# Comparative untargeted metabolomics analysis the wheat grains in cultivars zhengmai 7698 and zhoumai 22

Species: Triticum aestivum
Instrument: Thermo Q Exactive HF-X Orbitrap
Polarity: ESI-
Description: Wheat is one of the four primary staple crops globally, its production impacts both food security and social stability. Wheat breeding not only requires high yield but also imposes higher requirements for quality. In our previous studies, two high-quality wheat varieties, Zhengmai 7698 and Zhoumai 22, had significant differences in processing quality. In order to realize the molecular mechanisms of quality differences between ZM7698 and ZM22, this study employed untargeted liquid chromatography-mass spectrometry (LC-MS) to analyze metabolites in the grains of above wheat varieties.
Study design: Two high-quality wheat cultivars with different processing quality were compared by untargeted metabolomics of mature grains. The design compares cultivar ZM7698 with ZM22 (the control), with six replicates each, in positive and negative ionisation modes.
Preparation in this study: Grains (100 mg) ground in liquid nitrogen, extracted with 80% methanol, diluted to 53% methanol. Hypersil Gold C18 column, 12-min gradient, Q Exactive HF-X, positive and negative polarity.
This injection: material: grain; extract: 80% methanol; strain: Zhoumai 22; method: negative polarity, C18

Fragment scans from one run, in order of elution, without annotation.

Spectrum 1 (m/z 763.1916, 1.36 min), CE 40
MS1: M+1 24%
{"peaks": [[96.9685, 1000], [78.9578, 656], [301.0049, 185], [214.8808, 168], [214.9010, 145], [214.8613, 77], [214.9193, 73], [300.9589, 72], [710.0939, 53], [214.8335, 48], [246.9674, 41], [210.7680, 37], [214.9490, 37], [177.9641, 36], [193.9722, 34], [66.0549, 33]]}

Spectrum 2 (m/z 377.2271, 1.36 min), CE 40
{"peaks": [[341.1090, 1000], [89.0232, 214], [215.0327, 189], [59.0126, 166], [179.0562, 96], [119.0355, 94], [71.0127, 92], [101.0244, 67], [113.0247, 65], [300.9936, 62], [197.0237, 39], [161.0467, 38], [307.0739, 22]]}

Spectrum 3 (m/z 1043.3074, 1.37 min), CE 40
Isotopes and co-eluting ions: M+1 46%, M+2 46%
{"peaks": [[539.1407, 1000], [301.0088, 912], [300.9663, 506], [709.8486, 412], [578.6285, 288], [142.0310, 252], [157.1120, 250], [468.1790, 228], [402.2857, 219], [99.0557, 210]]}

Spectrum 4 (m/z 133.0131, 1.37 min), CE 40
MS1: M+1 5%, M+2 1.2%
{"peaks": [[62.4742, 1000], [97.9062, 869], [86.1432, 794], [62.0533, 750], [64.9551, 729], [88.7844, 713]]}

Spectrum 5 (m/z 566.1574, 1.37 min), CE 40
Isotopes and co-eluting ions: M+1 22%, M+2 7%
{"peaks": [[61.9871, 1000], [300.9946, 52], [566.1548, 32]]}

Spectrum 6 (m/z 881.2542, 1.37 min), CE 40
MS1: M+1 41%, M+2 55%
{"peaks": [[300.9848, 1000], [711.1035, 387], [866.7134, 259], [732.3245, 222], [69.9657, 204], [539.1410, 199], [339.9190, 191], [72.9064, 185], [343.2274, 184], [239.1521, 182], [79.9943, 154]]}

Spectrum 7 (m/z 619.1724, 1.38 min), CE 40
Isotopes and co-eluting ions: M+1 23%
{"peaks": [[619.1729, 1000], [75.0075, 262], [71.0126, 240], [113.0230, 155], [165.0395, 126], [85.0284, 105], [429.1241, 54], [301.0014, 53], [87.0077, 43], [201.0412, 40], [73.0282, 35], [173.0452, 32], [582.0975, 31], [59.0125, 30], [50.9437, 29], [245.0671, 27], [570.2876, 27]]}

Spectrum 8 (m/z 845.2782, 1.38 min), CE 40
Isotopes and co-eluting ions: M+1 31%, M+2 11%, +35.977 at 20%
{"peaks": [[300.9950, 1000], [503.1674, 224], [712.2842, 187], [712.1398, 168], [159.1632, 122], [71.0129, 115], [798.4969, 112], [522.0812, 105], [654.5763, 105]]}

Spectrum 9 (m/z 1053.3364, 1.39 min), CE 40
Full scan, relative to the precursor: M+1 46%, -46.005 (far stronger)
{"peaks": [[300.9872, 1000], [462.9273, 177], [288.9951, 152], [490.2627, 143]]}

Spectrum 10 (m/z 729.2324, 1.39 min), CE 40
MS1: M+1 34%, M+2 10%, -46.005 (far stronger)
{"peaks": [[300.9792, 1000], [709.7858, 316], [296.9625, 176], [372.2948, 160], [295.9180, 136], [61.9876, 134], [117.9645, 121]]}

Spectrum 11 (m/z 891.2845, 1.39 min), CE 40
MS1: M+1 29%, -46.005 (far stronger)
{"peaks": [[300.9787, 1000], [709.6650, 387], [351.9460, 192], [196.0544, 165], [213.0900, 157]]}

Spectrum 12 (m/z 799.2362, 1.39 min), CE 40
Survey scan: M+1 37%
{"peaks": [[133.0135, 1000], [301.0126, 610], [300.9685, 558], [712.6647, 364], [115.0034, 361], [295.1068, 254], [256.2885, 105], [465.8457, 100], [159.1668, 97], [129.0063, 91], [160.9081, 90]]}

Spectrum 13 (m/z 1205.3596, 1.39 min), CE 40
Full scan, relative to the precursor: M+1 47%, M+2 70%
{"peaks": [[300.9916, 1000], [701.1942, 883], [749.6275, 234], [665.2100, 204]]}

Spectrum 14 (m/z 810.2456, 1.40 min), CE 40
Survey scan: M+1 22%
{"peaks": [[301.0043, 1000], [306.0811, 438], [300.9451, 363], [711.1813, 309], [331.3602, 249], [159.1966, 245]]}

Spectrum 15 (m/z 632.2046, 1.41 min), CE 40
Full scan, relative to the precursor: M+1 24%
{"peaks": [[128.0343, 1000], [503.1631, 120], [301.0070, 22]]}

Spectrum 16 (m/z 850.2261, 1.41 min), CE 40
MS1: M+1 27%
{"peaks": [[214.1875, 1000], [346.0556, 402], [78.9581, 311], [300.9808, 246], [96.9692, 114], [404.6526, 76], [465.7214, 72], [192.8908, 70], [302.1541, 65]]}

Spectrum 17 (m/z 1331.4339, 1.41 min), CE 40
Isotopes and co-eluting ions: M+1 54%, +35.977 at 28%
{"peaks": [[665.2172, 1000], [300.9984, 703], [827.2614, 438], [300.9591, 253], [710.2280, 206], [113.0221, 179], [179.0545, 158], [221.0663, 149], [103.9309, 149], [1242.0005, 145], [166.1395, 129], [888.3646, 125]]}

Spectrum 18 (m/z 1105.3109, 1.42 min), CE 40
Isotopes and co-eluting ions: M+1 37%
{"peaks": [[300.9709, 1000], [301.0143, 726], [712.0165, 696], [96.9689, 362], [601.1436, 353], [78.9582, 311], [246.7904, 211], [577.9110, 192], [221.9182, 186]]}

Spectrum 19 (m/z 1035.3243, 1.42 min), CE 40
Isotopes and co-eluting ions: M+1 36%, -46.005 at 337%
{"peaks": [[300.9758, 1000], [148.0226, 261], [944.7156, 254], [368.8947, 250], [291.1595, 237], [166.9202, 215]]}

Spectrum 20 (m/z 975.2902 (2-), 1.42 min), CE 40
{"peaks": [[300.9974, 1000], [221.5588, 453], [221.5801, 439], [300.9403, 292], [1583.0460, 259], [958.2363, 238], [1864.3939, 233], [238.7952, 202], [513.3748, 191]]}

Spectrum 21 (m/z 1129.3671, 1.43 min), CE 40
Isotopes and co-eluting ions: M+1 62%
{"peaks": [[300.9861, 1000], [625.2059, 338], [710.9465, 301], [710.8129, 126], [783.9334, 118], [905.6564, 115], [587.7293, 106]]}

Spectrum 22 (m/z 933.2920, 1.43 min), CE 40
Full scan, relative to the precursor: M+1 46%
{"peaks": [[301.0085, 1000], [300.9648, 475], [714.9234, 464], [267.0757, 416], [809.7785, 134], [446.2718, 126], [534.5850, 116], [757.7542, 116]]}

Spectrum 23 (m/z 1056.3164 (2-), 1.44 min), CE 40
{"peaks": [[301.0090, 1000], [300.9666, 702], [710.0081, 595], [343.6338, 346], [849.1307, 334], [1159.5332, 328], [468.4463, 322], [557.6313, 287]]}

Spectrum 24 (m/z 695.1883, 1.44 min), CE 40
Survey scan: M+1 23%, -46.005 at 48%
{"peaks": [[218.0534, 1000], [191.0578, 613], [300.9983, 301], [220.9178, 164], [217.8303, 158], [580.2090, 149], [498.1427, 146], [609.0747, 136]]}

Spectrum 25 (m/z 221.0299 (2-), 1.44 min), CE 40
{"peaks": [[59.0126, 1000], [101.0232, 783], [83.0126, 633], [71.0127, 594], [85.0284, 517], [213.5951, 482], [159.0291, 379], [113.0234, 325], [55.0178, 314], [129.0184, 266], [161.0445, 253], [221.0307, 236], [89.0233, 235], [131.0342, 216], [103.0026, 208], [92.9947, 187], [117.0184, 178], [99.0076, 168], [87.0076, 160], [73.0283, 149], [113.0009, 123], [141.0202, 121]]}

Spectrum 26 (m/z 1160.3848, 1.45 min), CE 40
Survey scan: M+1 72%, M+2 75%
{"peaks": [[300.9957, 1000], [711.5728, 217], [1125.0854, 107], [998.0756, 103], [161.1843, 100], [422.8874, 97], [165.8297, 90], [86.0924, 83]]}

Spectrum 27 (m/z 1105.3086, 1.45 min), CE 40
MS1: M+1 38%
{"peaks": [[301.0070, 1000], [601.1464, 436], [709.8915, 410], [300.9660, 352], [96.9691, 339], [78.9584, 238], [306.8102, 210], [335.8784, 202], [148.1400, 183]]}

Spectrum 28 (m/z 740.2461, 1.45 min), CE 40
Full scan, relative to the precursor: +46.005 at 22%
{"peaks": [[236.0766, 1000], [300.9736, 797], [116.0353, 631], [710.4182, 514], [301.0160, 443], [717.3506, 258], [192.8775, 222], [86.0959, 218], [250.2336, 206]]}

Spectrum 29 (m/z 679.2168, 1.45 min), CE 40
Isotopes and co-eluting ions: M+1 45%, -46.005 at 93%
{"peaks": [[132.0408, 1000], [300.9773, 886], [89.0344, 860], [175.0488, 571], [301.0182, 253], [72.0081, 214], [123.0070, 188], [304.1319, 175], [128.9695, 167], [51.9549, 161]]}

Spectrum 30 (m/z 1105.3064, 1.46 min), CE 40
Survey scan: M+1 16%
{"peaks": [[300.9878, 1000], [213.7558, 808], [213.7757, 750], [213.7981, 340], [96.9697, 307], [601.1469, 244], [711.4553, 220], [973.4988, 157], [213.8521, 139], [78.9582, 136], [202.8638, 135], [863.9442, 130], [279.3233, 128], [557.5734, 123], [891.7852, 120], [415.3398, 119], [312.0405, 117], [214.0883, 117], [213.8236, 113]]}

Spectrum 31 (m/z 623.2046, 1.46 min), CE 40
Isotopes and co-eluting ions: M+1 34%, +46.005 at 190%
{"peaks": [[119.0337, 1000], [301.0093, 507], [300.9675, 303], [281.0899, 292], [503.1684, 261], [427.7555, 150], [263.7180, 137]]}

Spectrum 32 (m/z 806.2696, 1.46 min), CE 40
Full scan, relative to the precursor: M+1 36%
{"peaks": [[300.9959, 1000], [710.9246, 287], [503.1616, 128], [78.9451, 114]]}

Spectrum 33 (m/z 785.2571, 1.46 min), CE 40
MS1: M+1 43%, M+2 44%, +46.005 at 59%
{"peaks": [[301.0113, 1000], [300.9674, 760], [713.1391, 545], [281.0904, 348], [713.2756, 306], [391.0710, 174], [64.9897, 163], [274.2316, 162], [55.0719, 150]]}

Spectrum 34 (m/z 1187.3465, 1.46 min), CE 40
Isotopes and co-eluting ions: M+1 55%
{"peaks": [[300.9810, 1000], [1151.3900, 678], [301.0367, 364], [713.1753, 278], [300.9160, 263], [89.0238, 203], [713.9859, 189], [1123.8405, 188], [217.9916, 187], [190.1616, 181], [227.1877, 166], [300.8159, 164]]}

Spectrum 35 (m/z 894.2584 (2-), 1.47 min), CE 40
{"peaks": [[213.8839, 1000], [213.8574, 444], [300.9810, 364], [1653.4927, 119], [1429.1553, 104], [132.7709, 89], [124.6180, 87], [182.2650, 87]]}

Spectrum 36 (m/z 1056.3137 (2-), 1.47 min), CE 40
{"peaks": [[301.0107, 1000], [300.9659, 632], [709.9626, 418], [710.0833, 238], [184.6112, 223], [1982.6638, 220], [263.3709, 199], [394.3375, 197], [153.7814, 184], [319.1439, 183], [175.8154, 160]]}

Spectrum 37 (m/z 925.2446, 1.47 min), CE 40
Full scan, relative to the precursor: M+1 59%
{"peaks": [[301.0009, 1000], [78.9583, 329], [96.9693, 212], [96.9598, 164], [817.6735, 151], [709.8812, 137]]}

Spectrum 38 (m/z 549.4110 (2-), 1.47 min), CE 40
{"peaks": [[503.1622, 1000], [89.0232, 287], [179.0554, 188], [221.0664, 154], [101.0232, 131], [113.0233, 107], [161.0448, 57], [119.0341, 56], [213.5193, 44], [87.0076, 40], [143.0340, 36], [323.0991, 34], [503.0816, 33], [341.1089, 28], [213.4807, 27], [85.0292, 26], [503.0419, 21]]}

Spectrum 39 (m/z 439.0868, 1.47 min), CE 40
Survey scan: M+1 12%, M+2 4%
{"peaks": [[96.9692, 1000], [78.9579, 309], [96.9598, 276], [439.0873, 53]]}

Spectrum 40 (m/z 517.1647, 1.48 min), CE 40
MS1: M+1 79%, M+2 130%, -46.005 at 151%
{"peaks": [[213.9899, 1000], [132.0405, 339], [89.0347, 282], [301.0103, 167], [175.0472, 130], [175.0625, 87], [467.1095, 68], [63.9827, 55]]}

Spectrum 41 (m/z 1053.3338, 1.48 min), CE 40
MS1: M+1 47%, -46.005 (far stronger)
{"peaks": [[300.9869, 1000], [709.5430, 346], [717.3502, 143], [606.7413, 132], [439.9048, 130], [410.9810, 125], [220.1913, 114], [247.8210, 109]]}

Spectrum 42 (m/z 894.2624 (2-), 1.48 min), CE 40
{"peaks": [[213.7618, 1000], [300.9760, 851], [213.7818, 831], [213.7410, 466], [213.8048, 411], [301.0225, 283], [213.8285, 238], [709.5420, 204], [213.7149, 179], [493.2520, 156], [160.3918, 152], [750.5682, 149], [441.4347, 146], [353.5348, 142], [134.5206, 126]]}

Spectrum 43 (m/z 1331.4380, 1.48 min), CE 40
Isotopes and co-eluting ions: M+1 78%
{"peaks": [[215.8980, 1000], [665.2191, 333], [827.2675, 289], [301.0048, 264], [456.2072, 118], [739.2190, 109], [363.9756, 105], [209.8232, 100]]}

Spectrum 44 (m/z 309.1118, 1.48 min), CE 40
{"peaks": [[309.1136, 1000], [146.0814, 745], [217.1190, 194], [300.9852, 79], [71.0491, 78], [87.0561, 35], [59.0131, 35], [129.0562, 32], [116.0723, 29], [64.9695, 28], [99.0449, 27], [71.0131, 25], [101.0239, 20], [113.0241, 19], [115.0513, 19], [89.0239, 18], [147.0668, 17], [245.1525, 16]]}

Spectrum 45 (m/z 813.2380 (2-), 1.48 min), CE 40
{"peaks": [[301.0066, 1000], [221.5750, 917], [221.5544, 824], [300.9547, 630], [1055.5784, 583], [385.1768, 528], [712.5255, 521], [739.1567, 519]]}

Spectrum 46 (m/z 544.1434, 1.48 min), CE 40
{"peaks": [[544.1431, 1000], [506.1674, 921], [301.0059, 662], [202.0731, 219], [89.0243, 176], [529.7879, 147], [159.1008, 143], [169.9317, 125]]}

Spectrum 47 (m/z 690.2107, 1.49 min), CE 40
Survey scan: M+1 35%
{"peaks": [[100.0393, 1000], [300.9882, 992], [142.0506, 973], [333.0789, 177]]}

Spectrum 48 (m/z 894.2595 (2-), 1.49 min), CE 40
{"peaks": [[301.0110, 1000], [300.9667, 674], [715.0269, 313], [714.8789, 257], [140.5435, 144], [586.1694, 142], [525.8017, 134], [556.6992, 133], [159.6380, 129], [142.8749, 124]]}

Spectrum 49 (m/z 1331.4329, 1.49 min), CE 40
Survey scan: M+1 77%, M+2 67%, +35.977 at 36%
{"peaks": [[300.9868, 1000], [665.2145, 287], [827.2625, 262], [712.6187, 232], [586.1778, 95], [956.1096, 94], [160.8322, 94], [1278.4166, 94], [388.1278, 86], [224.0163, 82]]}

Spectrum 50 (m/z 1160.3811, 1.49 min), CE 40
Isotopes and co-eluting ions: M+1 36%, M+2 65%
{"peaks": [[301.0067, 1000], [710.2497, 508], [300.9641, 417], [439.8133, 176], [107.9305, 174], [254.2662, 171]]}

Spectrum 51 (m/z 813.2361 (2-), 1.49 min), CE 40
{"peaks": [[301.0128, 1000], [300.9695, 933], [710.9567, 471], [291.7200, 207], [243.6587, 176]]}

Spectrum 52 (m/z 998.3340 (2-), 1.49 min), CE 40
{"peaks": [[300.9806, 1000], [717.4309, 303], [685.0189, 86], [499.0542, 81]]}

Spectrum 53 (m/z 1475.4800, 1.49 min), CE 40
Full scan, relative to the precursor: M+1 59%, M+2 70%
{"peaks": [[1475.4680, 1000], [300.9661, 576], [301.0262, 408], [717.5804, 173], [1447.8861, 139], [301.0880, 133], [300.9126, 131], [154.0876, 105], [717.3763, 105]]}

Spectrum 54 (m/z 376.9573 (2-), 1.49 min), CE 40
{"peaks": [[341.1089, 1000], [89.0233, 180], [215.0323, 178], [179.0556, 139], [300.9704, 116], [301.0135, 97], [119.0342, 96], [59.0132, 88], [712.9266, 71], [101.0244, 64], [71.0133, 61], [62.6527, 51], [113.0247, 49], [197.0242, 33], [143.0356, 28], [161.0459, 26], [288.4619, 21]]}

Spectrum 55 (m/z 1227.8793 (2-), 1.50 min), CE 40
{"peaks": [[300.9758, 1000], [709.7631, 447], [301.0174, 359], [1591.7217, 266], [1326.5559, 235], [214.8569, 209], [217.3418, 199]]}

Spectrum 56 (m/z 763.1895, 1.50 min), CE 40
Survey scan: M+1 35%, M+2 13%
{"peaks": [[96.9695, 1000], [96.9600, 598], [78.9579, 561], [300.9983, 36], [394.4464, 25], [268.0772, 23]]}

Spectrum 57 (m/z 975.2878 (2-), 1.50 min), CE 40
{"peaks": [[215.6444, 1000], [215.6707, 548], [300.9713, 235], [301.0036, 207], [725.7518, 184], [1483.2778, 173], [1459.1461, 161], [136.7142, 151], [653.0163, 149], [176.8208, 145], [384.2663, 144], [233.4187, 144]]}

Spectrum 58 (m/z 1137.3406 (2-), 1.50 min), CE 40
{"peaks": [[213.4352, 1000], [213.4094, 515], [301.0031, 354], [1930.0808, 98], [865.1069, 95]]}

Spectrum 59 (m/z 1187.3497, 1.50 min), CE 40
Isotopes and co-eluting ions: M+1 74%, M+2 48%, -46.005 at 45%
{"peaks": [[300.9698, 1000], [301.0131, 872], [1151.3955, 827], [710.0085, 496], [82.8869, 268], [1110.3988, 250]]}

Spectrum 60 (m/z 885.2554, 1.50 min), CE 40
{"peaks": [[301.0049, 1000], [300.9635, 451], [710.1380, 274], [710.0158, 225], [239.1374, 182], [101.9709, 152]]}
